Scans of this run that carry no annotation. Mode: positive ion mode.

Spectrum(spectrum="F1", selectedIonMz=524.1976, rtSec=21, mz_values=[365.1007, 354.1086, 347.0827, 305.0701, 263.0599, 192.0574, 183.0539, 182.0679, 166.0555, 165.0536, 163.0607, 145.0495, 136.0749, 123.0441], intensity_values=[73, 69, 64, 64, 88, 55, 91, 999, 57, 295, 87, 86, 265, 67])

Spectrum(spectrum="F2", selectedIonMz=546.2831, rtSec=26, mz_values=[546.2873, 367.1129, 366.1069, 365.1054, 362.0963, 261.1584, 240.1279, 230.1498, 204.0883, 145.0475, 144.0633, 129.1025, 126.0557, 84.0822], intensity_values=[29, 19, 137, 999, 48, 16, 24, 20, 21, 18, 23, 129, 30, 21])

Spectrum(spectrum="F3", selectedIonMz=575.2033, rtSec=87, mz_values=[416.0856, 415.0820, 397.0715, 345.1108, 327.0987, 299.0958, 282.0705, 272.0441, 254.0343, 236.0246, 228.0537, 218.0130, 210.0458, 192.0331], intensity_values=[206, 870, 477, 288, 252, 220, 616, 199, 999, 830, 358, 305, 535, 199])

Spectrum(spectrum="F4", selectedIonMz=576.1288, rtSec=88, mz_values=[416.0877, 415.0814, 397.0705, 345.1138, 327.0993, 272.0432, 255.0344, 254.0336, 236.0225, 228.0540, 218.0124, 210.0441, 192.0343, 174.0215], intensity_values=[158, 862, 476, 162, 228, 221, 99, 999, 521, 209, 151, 415, 174, 96])

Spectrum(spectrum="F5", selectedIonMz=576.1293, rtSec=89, mz_values=[416.0828, 415.0809, 398.0743, 397.0717, 345.1117, 327.1012, 272.0434, 254.0334, 236.0227, 228.0542, 218.0127, 210.0438, 192.0326, 105.0344], intensity_values=[154, 661, 100, 453, 227, 278, 213, 999, 578, 288, 158, 435, 324, 150])

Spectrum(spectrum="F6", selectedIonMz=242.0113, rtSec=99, mz_values=[163.0567, 162.0536, 161.0479, 144.0447, 133.0498, 116.0462, 85.0294], intensity_values=[82, 999, 435, 208, 130, 99, 49])

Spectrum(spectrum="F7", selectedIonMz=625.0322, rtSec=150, mz_values=[623.0313, 622.0289, 558.0170, 541.0060, 540.0054, 477.9907, 475.9937, 455.9873, 415.9737, 413.9769, 393.9713, 351.9590, 331.9533], intensity_values=[173, 999, 38, 15, 115, 42, 27, 21, 13, 15, 22, 10, 12])

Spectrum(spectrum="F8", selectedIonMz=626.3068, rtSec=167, mz_values=[624.0323, 623.0318, 622.0289, 559.0206, 542.0167, 541.0104, 539.9977, 512.3331, 478.9890, 456.9939, 413.9780, 393.9680, 384.2724, 367.2469], intensity_values=[289, 999, 64, 31, 28, 130, 21, 29, 32, 27, 28, 21, 76, 20])

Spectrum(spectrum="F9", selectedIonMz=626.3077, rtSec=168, mz_values=[624.0334, 623.0302, 622.0280, 559.0187, 541.0082, 540.0020, 512.3353, 478.9938, 477.9861, 476.9964, 456.9945, 394.9767, 385.2766, 384.2710], intensity_values=[268, 999, 65, 37, 124, 35, 19, 29, 23, 21, 20, 22, 21, 39])

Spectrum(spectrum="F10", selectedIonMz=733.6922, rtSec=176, mz_values=[703.3823, 702.3776, 560.3059, 542.2899, 525.2663, 497.2708, 431.2650, 399.2332, 204.0854, 186.0761, 168.0651, 144.0646, 138.0546, 126.0544], intensity_values=[167, 450, 133, 250, 177, 189, 210, 284, 576, 299, 283, 292, 999, 212])

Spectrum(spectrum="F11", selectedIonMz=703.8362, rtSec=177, mz_values=[597.2637, 575.2882, 528.2984, 527.2951, 518.2659, 508.2061, 406.2088, 405.7112, 372.1537, 226.1162, 217.1162, 187.0712, 172.1046, 155.0842], intensity_values=[141, 96, 233, 999, 148, 93, 93, 126, 87, 139, 138, 208, 102, 154])

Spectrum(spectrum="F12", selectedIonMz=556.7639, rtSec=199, mz_values=[507.2554, 467.2141, 394.1703, 377.1451, 338.1707, 244.1359, 243.1349, 225.0868, 224.0931, 197.1283, 197.0925, 132.1017, 102.0552, 86.0977], intensity_values=[366, 229, 232, 241, 355, 319, 949, 673, 226, 522, 257, 999, 783, 618])

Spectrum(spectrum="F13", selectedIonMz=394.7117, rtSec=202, mz_values=[371.2410, 286.1514, 269.1258, 258.1565, 243.1338, 241.1297, 199.1079, 197.1286, 157.1093, 132.1020, 112.0873, 102.0559, 86.0975, 84.0456], intensity_values=[703, 730, 380, 429, 245, 999, 248, 248, 234, 249, 395, 280, 427, 372])

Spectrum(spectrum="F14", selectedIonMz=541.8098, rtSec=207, mz_values=[530.2897, 512.2782, 303.1262, 245.1294, 244.1271, 227.1007, 216.1324, 216.0959, 169.1319, 147.0752, 130.0490, 129.1017, 105.0658, 70.0661], intensity_values=[141, 96, 82, 148, 999, 115, 165, 170, 53, 393, 83, 112, 51, 75])

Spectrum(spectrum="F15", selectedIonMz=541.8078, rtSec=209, mz_values=[531.2929, 530.2849, 512.2772, 303.1270, 245.1303, 244.1259, 227.1004, 216.1319, 216.0952, 147.0747, 130.0483, 129.1013, 105.0648, 70.0660], intensity_values=[57, 157, 72, 91, 127, 999, 120, 230, 196, 379, 148, 145, 60, 90])

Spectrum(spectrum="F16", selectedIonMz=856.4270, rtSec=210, mz_values=[856.4275, 709.3775, 645.3255, 644.3215, 643.3193, 610.3098, 497.2713, 496.2688, 398.2055, 397.2019, 369.2072, 285.1220, 284.1193, 186.1213], intensity_values=[255, 76, 65, 375, 999, 112, 77, 245, 110, 499, 165, 74, 509, 72])

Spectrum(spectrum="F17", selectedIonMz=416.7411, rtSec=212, mz_values=[389.1735, 264.1283, 260.1912, 247.1024, 246.1181, 226.1137, 198.1193, 157.1301, 147.1094, 136.0728, 130.0837, 129.0995, 115.0841, 86.0954], intensity_values=[379, 287, 202, 223, 134, 999, 375, 625, 342, 415, 211, 160, 295, 483])

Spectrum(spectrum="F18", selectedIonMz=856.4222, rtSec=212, mz_values=[856.4217, 709.3726, 645.3204, 644.3186, 643.3157, 610.3051, 497.2695, 496.2663, 398.2020, 397.1994, 369.2047, 285.1203, 284.1178, 186.1192], intensity_values=[222, 72, 71, 355, 999, 107, 71, 228, 105, 455, 167, 70, 459, 86])

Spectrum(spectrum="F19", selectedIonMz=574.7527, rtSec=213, mz_values=[425.7092, 411.2148, 355.1194, 310.1697, 237.1174, 226.0773, 201.1193, 198.0830, 174.1278, 173.1247, 147.1093, 136.0720, 129.0999, 86.0959], intensity_values=[72, 134, 65, 131, 62, 118, 164, 86, 113, 999, 143, 99, 67, 177])

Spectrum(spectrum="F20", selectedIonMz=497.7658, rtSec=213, mz_values=[396.7023, 389.1757, 283.1599, 265.1472, 235.1387, 226.1143, 212.1246, 198.1193, 188.0880, 157.1305, 147.1095, 136.0741, 115.0830, 86.0954], intensity_values=[230, 387, 781, 231, 370, 999, 322, 261, 260, 255, 281, 395, 209, 209])

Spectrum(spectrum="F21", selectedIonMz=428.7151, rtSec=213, mz_values=[397.1953, 369.2055, 285.1216, 284.1169, 256.1224, 186.1196, 169.0939, 155.0779, 148.0568, 141.0988, 130.0472, 127.0839, 102.0538, 86.0940], intensity_values=[222, 147, 148, 999, 233, 516, 120, 916, 241, 259, 116, 248, 131, 80])

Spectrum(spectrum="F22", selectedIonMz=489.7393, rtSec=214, mz_values=[383.1944, 382.6922, 373.1745, 356.1527, 251.1095, 217.0783, 189.0854, 188.1076, 187.1039, 157.0947, 142.0833, 136.0737, 127.0842, 70.0656], intensity_values=[139, 387, 81, 116, 84, 126, 119, 89, 999, 95, 241, 145, 132, 108])

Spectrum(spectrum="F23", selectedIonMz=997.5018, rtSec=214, mz_values=[997.4981, 866.4519, 865.4474, 752.3601, 656.3173, 570.2843, 569.2840, 552.2538, 526.2766, 524.2590, 472.2334, 437.2255, 324.1464, 213.1559], intensity_values=[400, 80, 210, 72, 230, 368, 999, 93, 69, 69, 81, 95, 80, 64])

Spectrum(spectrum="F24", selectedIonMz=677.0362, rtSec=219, mz_values=[527.2396, 524.3183, 413.2059, 245.1319, 244.1288, 235.0907, 227.1013, 226.1213, 212.1017, 203.0674, 183.1480, 148.0608, 147.0754, 86.0948], intensity_values=[80, 85, 77, 144, 999, 88, 86, 137, 305, 90, 97, 96, 160, 78])

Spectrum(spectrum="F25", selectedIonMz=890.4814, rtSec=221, mz_values=[890.4806, 872.4677, 759.3854, 659.3394, 658.3373, 587.3027, 570.2913, 569.2927, 488.2329, 471.2307, 470.2244, 452.2115, 300.1544, 171.1111], intensity_values=[872, 295, 329, 281, 561, 596, 337, 999, 532, 258, 793, 735, 346, 407])

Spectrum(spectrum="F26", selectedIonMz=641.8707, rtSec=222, mz_values=[485.2379, 398.1974, 363.1771, 314.1710, 245.1316, 244.1288, 227.1001, 216.1285, 216.0984, 201.1243, 173.1279, 148.0779, 147.0769, 86.0973], intensity_values=[37, 38, 36, 64, 88, 999, 121, 44, 56, 64, 157, 36, 238, 41])

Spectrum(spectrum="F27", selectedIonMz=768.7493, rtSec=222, mz_values=[751.3979, 686.3771, 643.3710, 530.8057, 524.3158, 514.2851, 504.2489, 354.2158, 245.1274, 244.1296, 226.1217, 215.1359, 169.1342, 147.0731], intensity_values=[69, 51, 59, 52, 67, 54, 101, 58, 95, 999, 99, 50, 54, 121])

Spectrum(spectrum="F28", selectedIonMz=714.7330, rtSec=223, mz_values=[686.7241, 530.8029, 524.3146, 514.2846, 504.2443, 425.2496, 354.2139, 245.1294, 244.1285, 227.1033, 226.1171, 169.1338, 147.0774, 129.1014], intensity_values=[47, 55, 69, 61, 77, 74, 89, 130, 999, 53, 85, 63, 212, 54])

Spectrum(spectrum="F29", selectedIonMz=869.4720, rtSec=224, mz_values=[869.4703, 738.4231, 737.4182, 700.3676, 699.3674, 625.3387, 624.3359, 567.3157, 525.2653, 455.2320, 454.2282, 356.1644, 355.1610, 226.1187], intensity_values=[691, 199, 447, 350, 968, 258, 579, 275, 381, 229, 902, 220, 999, 495])

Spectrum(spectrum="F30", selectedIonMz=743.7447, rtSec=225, mz_values=[617.2924, 457.2671, 421.1724, 328.2232, 292.1296, 280.1652, 275.1035, 258.1079, 244.1283, 231.1704, 197.1286, 181.0975, 169.1333, 136.0758], intensity_values=[87, 249, 373, 999, 622, 100, 137, 86, 310, 222, 438, 314, 367, 462])

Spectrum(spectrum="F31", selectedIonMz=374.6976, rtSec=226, mz_values=[360.1151, 338.1320, 292.1284, 260.0790, 258.1085, 227.1023, 202.0872, 181.0966, 169.1356, 147.0442, 137.0782, 136.0756, 119.0475, 86.0973], intensity_values=[91, 51, 143, 44, 55, 101, 41, 288, 63, 57, 49, 999, 44, 80])

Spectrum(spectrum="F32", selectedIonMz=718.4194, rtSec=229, mz_values=[612.3446, 524.3198, 514.2813, 504.2423, 425.2516, 310.2150, 245.1326, 244.1294, 226.1186, 213.1604, 197.1297, 185.1640, 169.1339, 147.0755], intensity_values=[141, 245, 195, 129, 163, 124, 168, 999, 192, 159, 203, 249, 378, 224])

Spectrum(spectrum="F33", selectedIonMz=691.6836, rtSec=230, mz_values=[660.3423, 363.1819, 325.2113, 315.1786, 314.1725, 307.2024, 277.1917, 266.1244, 243.1365, 230.1392, 217.1185, 207.1231, 183.1511, 129.1049], intensity_values=[132, 193, 106, 181, 999, 127, 157, 127, 107, 167, 651, 110, 109, 113])

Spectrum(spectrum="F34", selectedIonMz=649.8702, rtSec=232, mz_values=[581.3336, 468.2530, 436.2232, 383.2040, 354.2134, 339.1971, 230.1135, 226.1190, 216.1303, 213.0895, 198.1247, 173.1292, 115.0857, 86.0978], intensity_values=[129, 225, 89, 97, 143, 123, 999, 332, 104, 164, 86, 138, 95, 144])

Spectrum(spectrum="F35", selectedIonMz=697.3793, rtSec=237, mz_values=[697.3792, 649.3941, 648.8921, 648.3911, 628.4167, 590.8770, 534.8359, 534.3342, 491.7907, 477.7921, 229.1184, 201.1246, 175.1196, 86.0980], intensity_values=[677, 301, 831, 999, 189, 148, 170, 235, 193, 154, 202, 602, 193, 157])

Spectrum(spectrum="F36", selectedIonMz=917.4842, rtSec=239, mz_values=[917.4839, 900.4692, 899.4716, 864.4484, 863.4498, 833.4440, 732.3572, 633.2900, 586.3289, 585.3252, 455.2325, 454.2299, 355.1619, 226.1187], intensity_values=[188, 92, 188, 113, 248, 133, 130, 142, 289, 999, 91, 376, 487, 249])

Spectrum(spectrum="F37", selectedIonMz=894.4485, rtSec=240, mz_values=[645.3347, 644.3336, 643.3292, 497.2780, 496.2779, 398.2121, 397.2080, 369.2133, 285.1264, 284.1235, 256.1304, 247.1291, 213.1588, 155.0817], intensity_values=[98, 353, 999, 91, 283, 114, 477, 239, 90, 833, 139, 362, 84, 188])

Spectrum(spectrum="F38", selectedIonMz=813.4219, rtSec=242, mz_values=[690.3597, 657.3206, 644.3322, 643.3293, 496.2765, 397.2083, 369.2138, 285.1269, 284.1240, 256.1297, 247.1287, 244.1289, 155.0813, 148.0604], intensity_values=[139, 126, 260, 676, 197, 488, 230, 168, 999, 174, 400, 259, 221, 132])

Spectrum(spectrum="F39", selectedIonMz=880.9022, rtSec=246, mz_values=[833.3732, 832.3672, 719.3430, 718.3403, 690.3487, 622.2301, 605.2569, 605.2115, 534.2197, 349.1369, 331.1255, 235.0927, 212.1034, 202.0821], intensity_values=[231, 499, 318, 999, 258, 329, 500, 225, 304, 239, 199, 429, 229, 183])

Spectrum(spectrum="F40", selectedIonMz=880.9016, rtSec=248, mz_values=[832.3657, 719.3456, 718.3384, 690.3463, 622.2318, 605.2552, 605.2090, 534.2193, 349.1356, 332.1111, 235.0922, 212.1027, 202.0822, 183.1496], intensity_values=[582, 479, 999, 332, 376, 484, 277, 346, 331, 229, 413, 303, 263, 250])

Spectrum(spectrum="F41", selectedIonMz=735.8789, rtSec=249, mz_values=[713.3546, 642.3233, 528.2946, 527.2924, 451.2395, 406.2121, 405.7084, 311.1811, 294.1567, 284.1207, 185.1290, 157.1332, 141.1010, 86.0970], intensity_values=[157, 127, 249, 999, 93, 173, 532, 156, 137, 130, 329, 405, 144, 160])

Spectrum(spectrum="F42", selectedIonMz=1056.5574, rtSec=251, mz_values=[1056.5569, 845.4476, 844.4498, 843.4459, 838.4312, 709.3875, 625.3206, 610.3195, 497.2389, 496.2776, 398.2115, 397.2090, 369.2130, 284.1242], intensity_values=[939, 120, 472, 999, 146, 195, 246, 209, 87, 307, 102, 520, 153, 436])

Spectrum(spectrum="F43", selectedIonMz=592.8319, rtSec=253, mz_values=[405.7294, 311.1972, 293.1854, 263.1754, 261.1229, 234.1326, 233.1285, 230.1383, 216.1233, 212.1281, 198.1126, 180.1020, 150.0913, 136.0755], intensity_values=[237, 882, 281, 676, 364, 500, 316, 190, 999, 629, 348, 167, 282, 184])

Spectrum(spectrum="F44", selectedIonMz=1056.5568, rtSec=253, mz_values=[1056.5563, 845.4510, 844.4476, 843.4463, 838.4313, 709.3879, 625.3208, 610.3196, 497.2796, 496.2761, 398.2091, 397.2090, 369.2134, 284.1242], intensity_values=[819, 130, 479, 999, 157, 205, 218, 227, 90, 277, 99, 407, 129, 382])

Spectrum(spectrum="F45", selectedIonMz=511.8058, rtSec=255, mz_values=[437.2514, 434.2406, 406.2309, 405.7297, 402.2140, 263.1373, 261.1235, 239.1507, 235.1438, 233.1282, 185.1652, 136.0757, 86.0974, 70.0667], intensity_values=[169, 291, 326, 557, 218, 162, 570, 346, 384, 999, 834, 834, 406, 219])

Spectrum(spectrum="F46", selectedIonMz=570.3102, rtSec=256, mz_values=[326.1732, 247.1430, 245.1303, 240.1334, 227.1023, 220.1552, 219.1487, 217.1325, 199.1094, 186.1235, 169.0962, 141.1042, 129.1013, 120.0807], intensity_values=[153, 249, 121, 120, 264, 114, 456, 428, 185, 142, 204, 132, 209, 999])

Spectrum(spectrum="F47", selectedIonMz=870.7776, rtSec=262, mz_values=[799.4062, 798.9106, 673.3333, 526.2678, 485.1520, 467.1440, 395.2254, 367.2349, 342.1850, 341.1816, 296.1565, 244.1286, 239.0687, 147.0754], intensity_values=[84, 58, 55, 106, 84, 106, 80, 57, 167, 999, 53, 381, 87, 84])

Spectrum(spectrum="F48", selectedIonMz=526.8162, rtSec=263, mz_values=[467.2747, 410.2485, 405.2280, 404.7272, 391.2336, 390.7310, 356.2002, 342.7054, 342.2051, 240.1572, 183.1497, 155.0808, 127.0852, 70.0659], intensity_values=[299, 539, 699, 825, 715, 834, 552, 490, 775, 358, 999, 446, 338, 297])

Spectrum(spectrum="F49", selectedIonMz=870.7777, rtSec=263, mz_values=[798.9125, 693.8423, 673.3438, 526.2711, 467.1468, 395.2244, 342.1849, 341.1812, 278.1536, 245.1316, 244.1297, 239.0663, 227.1746, 110.0723], intensity_values=[76, 57, 82, 90, 91, 79, 330, 999, 57, 58, 374, 108, 56, 61])

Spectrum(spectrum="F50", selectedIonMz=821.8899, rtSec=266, mz_values=[795.3685, 714.3782, 633.3342, 588.3071, 387.1199, 359.1299, 339.1019, 311.1046, 264.1412, 263.1390, 246.0931, 233.0919, 226.1549, 166.0850], intensity_values=[83, 113, 90, 89, 81, 152, 88, 123, 194, 999, 84, 98, 189, 99])

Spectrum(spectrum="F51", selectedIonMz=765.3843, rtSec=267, mz_values=[606.7994, 606.2903, 345.1762, 327.1699, 326.1711, 318.1845, 297.1598, 247.1444, 245.1288, 227.1034, 219.1490, 217.1337, 169.0984, 120.0811], intensity_values=[359, 360, 307, 321, 393, 367, 294, 999, 473, 579, 999, 724, 314, 639])

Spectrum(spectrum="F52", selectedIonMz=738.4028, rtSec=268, mz_values=[714.3795, 610.8196, 500.2726, 326.1741, 264.1414, 263.1390, 245.1284, 233.0947, 226.1536, 217.1331, 185.0907, 167.0806, 166.0864, 70.0658], intensity_values=[203, 131, 97, 98, 140, 999, 138, 255, 208, 264, 126, 119, 108, 95])

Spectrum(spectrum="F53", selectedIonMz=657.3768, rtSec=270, mz_values=[515.2800, 500.2748, 467.7436, 458.7366, 443.7318, 419.7192, 419.2159, 410.2120, 404.7256, 395.2060, 231.1705, 211.1434, 183.1490, 86.0977], intensity_values=[473, 609, 407, 469, 457, 335, 631, 481, 355, 684, 999, 434, 470, 439])

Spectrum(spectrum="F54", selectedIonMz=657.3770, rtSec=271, mz_values=[524.2836, 515.2788, 500.2749, 467.7423, 458.7388, 443.7331, 419.2157, 410.2138, 404.7273, 395.7079, 395.2058, 231.1701, 183.1506, 86.0977], intensity_values=[442, 464, 485, 551, 460, 448, 517, 497, 423, 435, 700, 999, 483, 581])

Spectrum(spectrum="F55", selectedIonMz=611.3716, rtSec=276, mz_values=[496.7894, 496.2902, 440.2490, 439.7476, 431.2464, 391.7245, 391.2204, 377.2263, 317.6858, 269.1587, 231.1695, 211.1464, 183.1508, 86.0977], intensity_values=[260, 324, 260, 663, 237, 280, 999, 670, 368, 321, 548, 281, 379, 362])

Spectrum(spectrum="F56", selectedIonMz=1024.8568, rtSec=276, mz_values=[641.3654, 640.3671, 543.3115, 526.2667, 509.2728, 491.2592, 410.2036, 395.2264, 392.1919, 323.1707, 244.1281, 231.1686, 226.1197, 126.0533], intensity_values=[272, 999, 267, 206, 141, 168, 324, 110, 336, 233, 299, 108, 132, 110])

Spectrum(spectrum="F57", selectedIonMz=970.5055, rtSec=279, mz_values=[799.9096, 787.4377, 641.3709, 640.3672, 543.3171, 491.2641, 410.2057, 395.2310, 393.1946, 392.1945, 323.1712, 226.1194, 212.1394, 120.0825], intensity_values=[154, 121, 324, 999, 112, 233, 216, 133, 132, 454, 343, 157, 119, 140])

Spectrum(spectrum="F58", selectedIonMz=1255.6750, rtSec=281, mz_values=[1255.6759, 1059.5399, 1058.5387, 1057.5361, 783.4694, 782.4626, 781.4600, 653.4052, 603.2838, 584.3301, 583.3254, 475.2203, 455.2661, 342.1835], intensity_values=[863, 244, 491, 999, 134, 306, 786, 124, 188, 201, 573, 220, 155, 143])

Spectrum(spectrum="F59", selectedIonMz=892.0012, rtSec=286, mz_values=[892.0010, 730.3752, 681.9235, 681.4170, 422.1750, 421.1718, 342.2401, 293.1324, 292.1281, 211.1429, 183.1481, 181.0964, 169.1323, 136.0762], intensity_values=[855, 206, 207, 251, 218, 649, 389, 216, 999, 206, 227, 470, 317, 760])

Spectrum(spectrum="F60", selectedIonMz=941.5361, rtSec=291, mz_values=[941.5361, 882.9980, 882.4954, 826.4553, 825.9540, 731.4561, 730.9558, 730.3781, 441.3079, 421.1714, 292.1295, 231.1704, 181.0972, 136.0757], intensity_values=[999, 141, 138, 141, 174, 159, 170, 197, 241, 643, 759, 139, 257, 429])

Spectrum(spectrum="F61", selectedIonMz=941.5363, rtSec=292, mz_values=[941.5336, 825.9505, 731.4550, 730.9525, 730.3786, 441.3077, 421.1721, 292.1292, 275.1033, 231.1702, 211.1442, 181.0973, 169.1337, 136.0755], intensity_values=[805, 181, 174, 192, 206, 284, 698, 999, 198, 185, 188, 400, 186, 658])

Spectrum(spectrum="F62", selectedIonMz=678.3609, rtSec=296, mz_values=[622.3547, 621.3521, 593.3566, 550.3145, 491.2514, 359.7045, 326.1703, 265.1541, 228.1076, 227.1026, 217.1322, 199.1077, 136.0757, 120.0812], intensity_values=[335, 740, 199, 234, 285, 171, 365, 267, 185, 999, 204, 519, 194, 184])

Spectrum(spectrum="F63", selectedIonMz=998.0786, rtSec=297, mz_values=[998.0778, 882.4964, 843.4623, 535.2597, 534.2563, 441.3081, 405.2134, 314.1710, 292.1294, 277.1556, 258.1082, 249.1601, 136.0756, 101.0719], intensity_values=[999, 194, 194, 214, 642, 330, 823, 321, 256, 297, 489, 371, 298, 201])

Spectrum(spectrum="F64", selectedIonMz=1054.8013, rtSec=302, mz_values=[731.4538, 441.3087, 428.2120, 421.1714, 341.1819, 299.1718, 292.1294, 231.1690, 226.1180, 197.1281, 169.1327, 136.0751, 120.0795, 86.0980], intensity_values=[332, 348, 697, 331, 416, 334, 610, 483, 401, 570, 495, 999, 380, 432])

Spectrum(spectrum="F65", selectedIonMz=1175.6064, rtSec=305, mz_values=[673.3370, 526.2708, 395.2274, 367.2343, 342.1852, 341.1824, 278.1505, 245.1289, 244.1301, 231.0967, 216.0962, 203.1029, 136.0750, 120.0803], intensity_values=[76, 100, 87, 88, 189, 999, 72, 72, 331, 166, 93, 195, 102, 95])

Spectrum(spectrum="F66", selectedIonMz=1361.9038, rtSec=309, mz_values=[1152.6968, 1151.6914, 1094.6674, 799.9138, 799.4112, 798.9100, 731.9540, 731.4550, 730.9544, 693.8383, 673.3383, 441.3070, 231.1700, 211.1445], intensity_values=[607, 792, 460, 488, 760, 762, 374, 891, 999, 345, 362, 857, 385, 446])

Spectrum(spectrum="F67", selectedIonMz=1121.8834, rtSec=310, mz_values=[1008.5469, 731.4545, 730.9521, 441.3075, 421.1709, 310.2113, 292.1275, 231.1704, 213.1592, 197.1287, 185.1648, 169.1336, 136.0750, 120.0806], intensity_values=[684, 734, 860, 880, 617, 961, 630, 569, 798, 837, 666, 999, 858, 702])

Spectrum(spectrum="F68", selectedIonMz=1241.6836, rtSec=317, mz_values=[1241.6809, 1152.6925, 1151.6923, 1131.5750, 920.9936, 864.9544, 864.4497, 808.4097, 807.9068, 734.3752, 731.4554, 730.9510, 649.3225, 441.3078], intensity_values=[604, 600, 999, 896, 594, 879, 870, 607, 619, 658, 658, 769, 816, 857])

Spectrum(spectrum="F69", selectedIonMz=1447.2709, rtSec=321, mz_values=[1152.6920, 1151.6937, 1094.6698, 893.4214, 731.9573, 731.4562, 730.9550, 441.3080, 245.1271, 233.0948, 231.1689, 226.1539, 217.1340, 197.1288], intensity_values=[538, 936, 427, 285, 385, 683, 999, 656, 299, 314, 466, 380, 366, 278])

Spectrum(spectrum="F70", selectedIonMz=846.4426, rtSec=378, mz_values=[438.1983, 437.1941, 416.2133, 415.2078, 135.0787, 119.0870], intensity_values=[139, 999, 47, 151, 87, 192])

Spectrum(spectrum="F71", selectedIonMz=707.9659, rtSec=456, mz_values=[221.1367, 177.1141, 166.0907, 155.0990, 144.0778, 133.0878, 89.0615], intensity_values=[320, 675, 999, 489, 367, 868, 523])

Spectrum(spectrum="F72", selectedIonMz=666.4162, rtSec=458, mz_values=[666.4158, 663.4567, 377.2194, 365.1096, 166.0909], intensity_values=[999, 40, 35, 50, 64])

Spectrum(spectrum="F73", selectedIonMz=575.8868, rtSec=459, mz_values=[569.3152, 377.2151, 333.1875, 289.1614, 210.1173, 177.1110, 166.0901, 144.0786, 134.0877, 133.0858, 89.0595, 80.0562], intensity_values=[180, 280, 541, 332, 172, 506, 336, 388, 180, 999, 599, 187])

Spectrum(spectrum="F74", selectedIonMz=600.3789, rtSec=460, mz_values=[600.3762, 597.3636, 365.1028, 333.1944, 221.1381, 177.1120, 144.0762, 133.0852], intensity_values=[999, 22, 22, 32, 30, 46, 50, 53])

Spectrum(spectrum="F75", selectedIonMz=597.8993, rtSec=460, mz_values=[365.1108, 144.0751, 133.0877], intensity_values=[568, 719, 999])

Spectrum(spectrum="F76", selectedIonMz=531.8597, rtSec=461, mz_values=[377.2133, 289.1636, 177.1122, 144.0738, 133.0863, 89.0608], intensity_values=[865, 403, 810, 656, 999, 870])

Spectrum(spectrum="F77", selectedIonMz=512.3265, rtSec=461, mz_values=[512.3240, 510.3155, 509.3171, 419.2254, 377.2070, 333.1882, 289.1635, 177.1131, 144.0804, 133.0883, 89.0597], intensity_values=[999, 19, 55, 20, 18, 38, 34, 44, 49, 29, 34])

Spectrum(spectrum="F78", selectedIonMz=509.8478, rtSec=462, mz_values=[333.1920, 177.1146, 133.0853], intensity_values=[958, 622, 999])

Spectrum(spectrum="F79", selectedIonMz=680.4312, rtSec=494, mz_values=[680.4323, 333.1912, 184.0717, 144.0781], intensity_values=[999, 46, 52, 57])

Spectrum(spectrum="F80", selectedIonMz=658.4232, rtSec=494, mz_values=[658.4194, 177.1131, 166.0899, 144.0791, 133.0868, 89.0598], intensity_values=[999, 23, 23, 25, 19, 18])

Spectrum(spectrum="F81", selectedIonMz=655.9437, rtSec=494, mz_values=[333.1968, 133.0838, 89.0600], intensity_values=[579, 970, 999])

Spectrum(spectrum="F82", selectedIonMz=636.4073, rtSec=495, mz_values=[636.4061, 633.9058, 633.3924, 613.3370, 519.2630, 333.1970, 184.0707, 177.1133, 144.0785, 133.0851], intensity_values=[999, 11, 11, 12, 16, 15, 14, 21, 14, 22])

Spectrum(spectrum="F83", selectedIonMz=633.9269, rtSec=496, mz_values=[519.2667, 177.1141, 144.0764, 133.0847], intensity_values=[585, 643, 490, 999])

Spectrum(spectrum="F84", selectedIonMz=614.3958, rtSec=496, mz_values=[614.3922, 177.1108, 166.0929, 133.0849, 89.0619], intensity_values=[999, 22, 14, 25, 19])

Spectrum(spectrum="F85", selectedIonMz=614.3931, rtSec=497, mz_values=[614.3952, 166.0889, 144.0778], intensity_values=[999, 36, 43])

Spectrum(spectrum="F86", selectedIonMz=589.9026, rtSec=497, mz_values=[587.5471, 184.0744, 133.0872, 89.0607], intensity_values=[999, 562, 315, 441])

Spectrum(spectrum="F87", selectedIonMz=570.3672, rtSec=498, mz_values=[570.3669, 289.1630, 177.1093], intensity_values=[999, 21, 23])

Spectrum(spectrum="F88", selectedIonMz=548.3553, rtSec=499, mz_values=[548.3528, 545.3249, 333.1911, 144.0782, 133.0855], intensity_values=[999, 17, 17, 23, 21])

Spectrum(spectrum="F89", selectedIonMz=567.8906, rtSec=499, mz_values=[310.3092, 283.2814, 282.2785], intensity_values=[999, 216, 764])

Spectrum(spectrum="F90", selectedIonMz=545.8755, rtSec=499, mz_values=[133.0861], intensity_values=[999])

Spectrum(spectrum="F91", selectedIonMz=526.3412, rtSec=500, mz_values=[526.3405, 523.8290, 289.1613, 133.0838], intensity_values=[999, 26, 39, 53])

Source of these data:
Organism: Bos taurus (cow) with fermenting bacteria
Acquired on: maXis
This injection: extract: ethanol-water (19:1); brand: homemade (Horizon milk+Kroger yogurt); material: milk with yogurt culture; method: C18 reverse phase, positive ESI, maXis Impact
Title: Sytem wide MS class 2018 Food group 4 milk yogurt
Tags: yogurt, milk, food, GFOP
